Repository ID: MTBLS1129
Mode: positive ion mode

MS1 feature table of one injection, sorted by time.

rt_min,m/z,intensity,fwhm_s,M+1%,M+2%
3.60,725.846,1.4e4,3,88,-
3.60,717.863,1.3e4,3,77,-
3.60,718.363,1.0e4,3,50,-
3.60,736.835,9.9e3,3,87,-
3.60,471.582,5.1e3,3,84,-
3.61,733.827,1.3e4,3,76,-
3.61,489.556,6.5e3,3,65,-
3.61,728.855,5.4e3,3,99,-
3.61,894.903,8.0e3,3,-,-
3.61,894.651,7.2e3,2,88,-
3.61,998.502,5.9e3,3,-,-
3.61,733.071,5.1e3,2,118,-
3.61,236.168,5.1e3,5,-,-
3.62,795.925,6.1e3,3,89,-
3.62,149.059,1.3e4,3,-,-
3.64,233.202,1.1e4,3,-,-
3.64,745.422,2.2e4,2,36,-
3.64,756.338,1.3e4,3,34,14
3.64,392.190,1.0e4,2,46,-
3.64,873.418,1.0e4,3,39,-
3.64,895.400,8.6e3,3,34,-
3.64,448.200,5.0e3,2,60,-
3.65,475.162,7.7e3,3,45,-
3.65,911.368,5.3e3,3,-,-
3.65,789.611,4.8e3,3,64,-
3.66,257.975,5.5e3,6,-,-
3.69,547.782,1.2e4,2,62,-
3.71,239.966,8.2e3,4,-,-
3.71,272.933,8.1e3,7,-,-
3.71,416.351,7.5e3,2,31,-
3.71,656.844,5.1e3,3,88,-
3.71,910.752,7.1e3,3,153,-
3.71,657.011,5.8e3,3,-,-
3.72,788.207,4.8e3,4,-,-
3.74,781.379,9.6e3,2,43,-
3.74,410.167,6.2e3,3,47,-
3.75,931.521,2.2e4,2,-,-
3.75,323.829,4.8e3,3,49,-
3.75,337.227,1.9e4,3,20,-
3.75,485.240,1.7e4,3,55,-
3.75,953.505,7.3e3,2,60,-
3.76,477.211,4.9e3,2,-,-
3.78,272.936,7.9e3,4,-,-
3.80,972.485,5.6e3,3,48,-
3.80,855.408,1.7e4,3,37,-
3.80,524.694,1.0e4,3,52,-
3.80,497.734,6.9e3,3,56,-
3.80,994.469,6.7e3,3,47,-
3.82,839.443,1.3e4,3,92,-
3.82,239.966,8.7e3,7,-,-
3.82,572.613,6.7e3,3,85,-
3.83,758.568,4.7e3,21,-,-
3.83,414.336,2.7e4,3,26,-
3.83,160.987,9.6e3,180,-,-
3.83,676.798,9.3e3,3,57,-
3.83,657.826,6.1e3,3,64,-
3.83,257.975,5.6e3,3,-,-
3.85,583.303,7.8e3,3,68,-
3.85,141.000,6.1e3,106,-,-
3.86,257.979,5.5e3,3,-,-
3.86,317.210,6.1e3,3,22,-
3.87,393.224,2.3e4,3,19,-
3.87,353.233,1.3e4,3,21,-
3.91,257.975,5.7e3,12,-,-
3.91,416.353,4.9e3,3,-,-
3.92,761.065,6.0e3,3,77,-
3.93,571.054,1.1e4,3,43,-
3.93,782.565,9.1e3,23,-,-
3.93,570.804,8.9e3,3,98,-
3.93,760.731,4.8e3,3,118,-
3.93,650.552,6.0e3,3,-,-
3.93,650.749,5.9e3,3,-,-
3.94,239.966,9.3e3,6,-,-
3.94,255.942,1.4e4,3,-,-
3.95,760.584,1.8e4,20,40,-
3.95,606.136,4.7e3,2,-,-
3.96,617.142,6.0e3,2,41,-
3.96,288.218,5.4e3,3,-,-
3.97,628.148,6.7e3,3,-,-
3.97,627.898,5.5e3,3,90,-
3.98,639.153,8.7e3,3,-,-
3.98,638.903,5.7e3,3,101,-
3.98,640.145,4.7e3,2,78,-
3.99,650.161,1.0e4,2,-,-
3.99,649.911,7.7e3,2,79,-
3.99,592.813,6.8e3,3,37,-
3.99,651.403,6.0e3,3,-,-
3.99,592.562,5.2e3,2,92,-
3.99,651.152,4.7e3,3,100,-
3.99,662.161,5.3e3,3,87,-
3.99,860.867,5.2e3,2,-,-
4.00,661.168,1.3e4,2,-,-
4.00,660.919,9.0e3,2,104,-
4.00,662.407,7.1e3,2,-,-
4.00,532.542,5.7e3,3,-,-
4.00,875.212,5.0e3,2,155,-
4.00,124.086,4.8e3,34,-,-
4.00,672.174,1.5e4,3,-,-
4.00,671.923,1.0e4,3,99,-
4.00,673.415,1.0e4,3,-,-
4.00,541.345,9.2e3,3,-,-
4.00,673.160,7.7e3,3,86,-
4.00,542.335,6.3e3,3,49,-
4.00,889.881,6.1e3,3,138,-
4.00,672.677,5.6e3,3,-,-
4.00,541.146,5.6e3,2,-,-
4.00,533.534,5.1e3,2,-,-
4.01,714.373,1.6e4,2,114,-
4.01,684.419,9.6e3,2,24,-
4.01,695.886,9.0e3,3,-,-
4.01,786.598,7.3e3,22,-,-
4.01,684.173,7.2e3,3,99,-
4.01,551.343,7.1e3,2,-,-
4.01,556.511,6.3e3,3,-,-
4.01,541.546,5.6e3,3,-,-
4.01,542.133,5.2e3,2,-,-
4.01,280.100,9.7e3,2,-,-
4.01,151.035,6.1e3,25,-,-
4.02,683.180,1.7e4,2,-,-
4.02,682.929,1.1e4,3,98,-
4.02,550.152,1.1e4,2,-,-
4.02,556.711,9.8e3,3,-,-
4.02,551.144,9.4e3,2,-,-
4.02,556.911,8.6e3,3,-,-
4.02,550.943,8.3e3,3,-,-
4.02,549.953,7.8e3,3,-,-
4.02,550.351,7.6e3,3,-,-
4.02,904.558,7.2e3,3,129,-
4.02,683.682,6.4e3,3,-,-
4.02,555.552,6.2e3,3,-,-
4.02,158.961,5.8e3,46,-,-
4.02,420.257,4.8e3,3,-,-
4.03,694.187,2.1e4,3,-,-
4.03,558.959,1.7e4,3,-,-
4.03,693.937,1.4e4,3,107,-
4.03,559.160,1.2e4,3,-,-
4.03,558.757,1.2e4,3,-,-
4.03,559.746,1.2e4,3,-,-
4.03,695.427,1.1e4,2,-,-
4.03,560.149,9.8e3,3,43,-
4.03,695.180,9.0e3,3,-,-
4.03,568.161,7.9e3,3,-,-
4.03,694.689,7.7e3,3,-,-
4.03,756.056,6.8e3,3,124,-
4.03,569.156,6.2e3,2,-,-
4.03,560.944,6.1e3,3,-,-
4.03,559.358,6.1e3,3,-,-
4.03,705.193,2.2e4,3,46,-
4.03,567.761,2.1e4,2,-,-
4.03,568.755,1.8e4,3,-,-
4.03,567.965,1.6e4,3,-,-
4.03,704.941,1.5e4,3,115,-
4.03,568.552,1.4e4,2,-,-
4.03,706.432,1.4e4,3,44,-
4.03,567.561,1.4e4,3,-,-
4.03,568.952,1.3e4,3,-,-
4.03,559.948,1.2e4,3,-,-
4.03,706.185,1.0e4,3,107,-
4.03,933.910,1.0e4,2,142,-
4.03,919.237,8.3e3,2,170,-
4.03,564.355,6.8e3,3,-,-
4.03,935.569,6.5e3,2,121,-
4.03,707.678,5.6e3,2,-,-
4.03,700.935,5.4e3,3,-,-
4.03,808.579,5.2e3,21,-,-
4.03,565.347,4.7e3,2,-,-
4.04,576.768,2.4e4,2,-,-
4.04,577.555,2.3e4,3,-,-
4.04,577.356,1.9e4,3,39,-
4.04,576.367,1.9e4,3,-,-
4.04,717.439,1.6e4,3,45,-
4.04,717.192,1.3e4,3,105,-
4.04,716.701,1.2e4,3,-,-
4.04,948.586,1.2e4,3,156,-
4.04,577.958,9.5e3,2,-,-
4.04,569.750,8.6e3,2,-,-
4.04,950.240,7.3e3,2,123,-
4.04,573.362,6.6e3,3,-,-
4.04,569.948,5.7e3,2,-,-
4.04,572.960,5.6e3,2,-,-
4.04,711.941,5.6e3,2,-,-
4.04,574.153,5.5e3,3,-,-
4.04,718.431,4.9e3,2,-,-
4.04,715.948,1.9e4,3,107,-
4.04,577.761,1.9e4,2,-,-
4.04,706.179,1.1e4,3,104,-
4.04,586.765,1.0e4,3,-,-
4.04,576.972,9.7e3,3,-,-
4.04,578.755,8.4e3,3,-,-
4.04,582.167,8.0e3,3,-,-
4.04,728.948,7.8e3,3,58,-
4.04,718.685,6.4e3,3,-,-
4.04,722.950,6.1e3,3,-,-
4.04,156.041,5.0e3,131,-,-
4.05,585.172,2.4e4,2,-,-
4.05,586.162,2.4e4,2,-,-
4.05,586.565,2.3e4,2,-,-
4.05,726.955,1.9e4,3,133,-
4.05,728.447,1.9e4,3,-,-
4.05,963.262,1.4e4,3,158,-
4.05,728.198,1.3e4,3,100,-
4.05,585.775,1.3e4,3,-,-
4.05,414.336,1.1e4,3,26,-
4.05,965.245,1.0e4,2,-,-
4.05,581.967,1.0e4,3,-,-
4.05,587.560,9.9e3,3,-,-
4.05,965.581,8.7e3,3,-,-
4.05,590.571,8.3e3,2,-,-
4.05,581.763,7.6e3,3,-,-
4.05,573.158,7.3e3,3,-,-
4.05,582.956,6.5e3,2,-,-
4.05,729.688,6.3e3,2,-,-
4.05,585.974,6.2e3,3,-,-
4.05,582.757,5.3e3,2,-,-
4.05,729.434,5.3e3,1,86,-
4.05,965.916,4.7e3,2,-,-
4.05,595.371,2.7e4,2,-,-
4.05,594.969,2.5e4,3,-,-
4.05,739.452,2.0e4,3,46,-
4.05,594.577,1.7e4,3,-,-
4.05,977.939,1.6e4,2,154,-
4.05,596.163,1.6e4,3,-,-
4.05,739.202,1.5e4,3,109,-
4.05,594.783,1.5e4,3,-,-
4.05,595.571,1.3e4,3,-,-
4.05,979.593,9.1e3,3,130,-
4.05,591.763,7.2e3,3,-,-
4.05,733.952,5.8e3,2,-,-
4.05,591.965,5.8e3,2,-,-
4.05,595.770,4.7e3,2,-,-
4.06,779.734,2.3e4,3,125,-
4.06,750.458,2.2e4,3,26,-
4.06,737.963,2.1e4,2,-,-
4.06,992.612,1.8e4,3,157,-
4.06,595.963,1.3e4,3,-,-
4.06,596.364,1.2e4,3,-,-
4.06,590.771,1.1e4,3,-,-
4.06,590.975,1.0e4,2,-,-
4.06,750.960,9.8e3,2,57,-
4.06,599.373,8.6e3,2,62,-
4.06,464.284,7.6e3,2,-,-
4.06,740.700,6.7e3,3,-,-
4.06,792.382,6.7e3,2,135,-
4.06,600.770,6.1e3,2,-,-
4.06,607.366,5.7e3,2,-,-
4.06,616.368,5.3e3,2,-,-
4.06,506.316,5.2e3,2,-,-
4.06,740.944,5.0e3,2,-,-
4.06,756.219,5.0e3,2,-,-
4.06,748.968,2.3e4,3,139,-
4.06,759.972,2.2e4,3,-,-
4.06,603.383,2.1e4,3,-,-
4.06,604.970,2.0e4,2,-,-
4.06,604.374,1.7e4,3,-,-
4.06,750.209,1.7e4,3,147,-
4.06,605.171,1.4e4,3,-,-
4.06,604.770,1.4e4,3,-,-
4.06,599.578,1.3e4,3,-,-
4.06,994.265,1.0e4,3,145,-
4.06,600.568,9.4e3,3,-,-
4.06,751.708,9.4e3,3,-,-
4.06,603.580,8.8e3,3,-,-
4.06,744.961,6.8e3,3,56,-
4.06,605.370,6.3e3,2,-,-
4.06,744.711,6.0e3,1,68,-
4.06,604.578,5.9e3,1,-,-
4.06,616.169,4.8e3,1,-,-
4.07,761.465,2.4e4,2,51,-
4.07,613.180,2.0e4,3,37,-
4.07,761.714,2.0e4,3,-,-
4.07,608.583,1.4e4,2,-,-
4.07,612.388,1.2e4,2,-,-
4.07,762.705,9.2e3,2,-,-
4.07,608.180,9.0e3,2,-,-
4.07,513.654,8.0e3,2,-,-
4.07,762.951,7.1e3,2,-,-
4.07,625.176,6.5e3,2,-,-
4.07,514.485,6.0e3,1,-,-
4.07,513.488,5.2e3,2,96,-
4.07,770.147,5.2e3,2,97,-
4.07,762.218,4.9e3,2,-,-
4.07,770.980,2.5e4,3,136,-
4.07,621.986,2.2e4,3,-,-
4.07,772.223,1.9e4,3,111,-
4.07,613.974,1.7e4,2,-,-
4.07,617.187,1.6e4,3,-,-
4.07,617.386,1.5e4,3,-,-
4.07,608.383,1.5e4,3,-,-
4.07,618.179,1.2e4,2,-,-
4.07,622.184,9.5e3,2,-,-
4.07,609.535,9.0e3,3,-,-
4.07,773.465,8.3e3,2,74,-
4.07,618.382,7.9e3,2,-,-
4.07,617.977,6.5e3,2,-,-
4.07,520.168,6.4e3,2,62,-
4.07,766.977,5.6e3,3,94,-
4.07,633.980,5.6e3,2,-,-
4.07,520.336,5.2e3,2,-,-
4.08,772.473,2.6e4,3,52,-
4.08,760.910,2.6e4,3,-,-
4.08,761.163,2.3e4,2,-,-
4.08,608.731,2.1e4,3,-,-
4.08,783.229,2.0e4,3,118,-
4.08,631.584,1.9e4,3,-,-
4.08,622.778,1.9e4,3,-,-
4.08,622.379,1.8e4,3,-,-
4.08,609.336,1.8e4,3,-,-
4.08,625.994,1.7e4,3,-,-
4.08,528.329,1.6e4,3,55,-
4.08,626.193,1.5e4,3,-,-
4.08,621.195,1.4e4,3,-,-
4.08,529.158,1.2e4,2,-,-
4.08,528.159,1.2e4,3,107,-
4.08,520.990,1.1e4,3,-,-
4.08,626.984,9.9e3,2,60,-
4.08,616.983,9.7e3,2,-,-
4.08,626.393,9.6e3,3,-,-
4.08,520.824,9.2e3,2,89,-
4.08,773.718,9.0e3,2,-,-
4.08,622.980,8.9e3,3,-,-
4.08,521.651,7.1e3,2,-,-
4.08,617.587,7.0e3,2,-,-
4.08,525.324,6.9e3,2,123,-
4.08,521.818,6.8e3,2,-,-
4.08,770.399,6.7e3,3,-,-
4.08,518.154,6.2e3,2,-,-
4.08,624.980,5.6e3,1,-,-
4.08,642.786,5.1e3,2,-,-
4.08,529.490,4.9e3,2,-,-
4.08,522.646,4.8e3,2,-,-
4.08,781.987,2.8e4,3,137,-
4.08,630.789,2.5e4,3,37,-
4.08,535.664,2.5e4,2,51,-
4.08,631.187,1.8e4,2,-,-
4.08,635.791,1.2e4,2,-,-
4.08,527.506,1.1e4,3,55,-
4.08,532.173,1.0e4,3,-,-
4.08,634.595,1.0e4,2,-,-
4.08,627.185,9.4e3,2,-,-
4.08,525.492,8.8e3,2,-,-
4.08,635.990,8.7e3,2,-,-
4.08,784.967,7.5e3,2,-,-
4.08,635.589,7.4e3,2,-,-
4.08,524.666,7.1e3,2,-,-
4.08,527.336,6.9e3,2,136,-
4.08,624.780,6.1e3,2,-,-
4.08,517.987,5.8e3,2,-,-
4.08,633.783,5.4e3,2,-,-
4.08,777.975,5.0e3,1,-,-
4.09,639.597,2.6e4,3,33,-
4.09,792.995,2.5e4,3,156,-
4.09,535.670,2.3e4,3,-,-
4.09,794.235,2.1e4,3,121,-
4.09,639.991,2.0e4,3,-,-
4.09,634.794,1.8e4,3,-,-
4.09,534.842,1.7e4,2,62,-
4.09,629.997,1.7e4,3,54,-
4.09,634.998,1.7e4,3,-,-
4.09,536.498,1.5e4,2,-,-
4.09,536.007,1.1e4,3,-,-
4.09,532.829,1.1e4,2,63,-
4.09,635.198,1.0e4,2,-,-
4.09,536.329,1.0e4,2,126,-
4.09,795.727,9.9e3,2,-,-
4.09,639.796,9.9e3,2,-,-
4.09,534.674,9.8e3,3,-,-
4.09,532.658,9.4e3,2,90,-
4.09,644.796,7.0e3,2,-,-
4.09,644.395,6.3e3,2,-,-
4.09,651.590,5.8e3,2,-,-
4.09,533.656,5.7e3,2,-,-
4.09,633.585,5.6e3,1,-,-
4.09,803.998,2.7e4,3,49,67
4.09,543.004,2.7e4,3,49,-
4.09,648.403,2.6e4,3,47,-
4.09,805.740,2.5e4,3,42,-
4.09,648.997,2.5e4,3,-,-
4.09,542.181,2.5e4,2,57,-
4.09,643.806,1.7e4,2,-,-
4.09,535.503,1.7e4,3,101,-
4.09,643.600,1.7e4,3,-,-
4.09,638.802,1.7e4,2,-,-
4.09,535.011,1.7e4,3,-,-
4.09,543.834,1.6e4,3,60,-
4.09,542.012,1.6e4,2,111,-
4.09,532.004,1.1e4,2,-,-
4.09,644.592,1.1e4,2,-,-
4.09,643.400,1.1e4,2,-,-
4.09,539.340,1.1e4,2,75,-
4.09,648.601,9.8e3,2,-,-
4.09,806.484,9.6e3,2,88,-
4.09,539.174,9.4e3,2,135,-
4.09,542.677,9.1e3,3,-,-
4.09,806.240,8.6e3,2,124,-
4.09,508.311,7.4e3,2,-,-
4.09,795.974,7.4e3,2,-,-
4.09,537.154,6.8e3,2,-,-
4.09,540.503,5.7e3,2,-,-
4.09,788.988,5.5e3,3,-,-
4.10,657.206,2.6e4,3,-,-
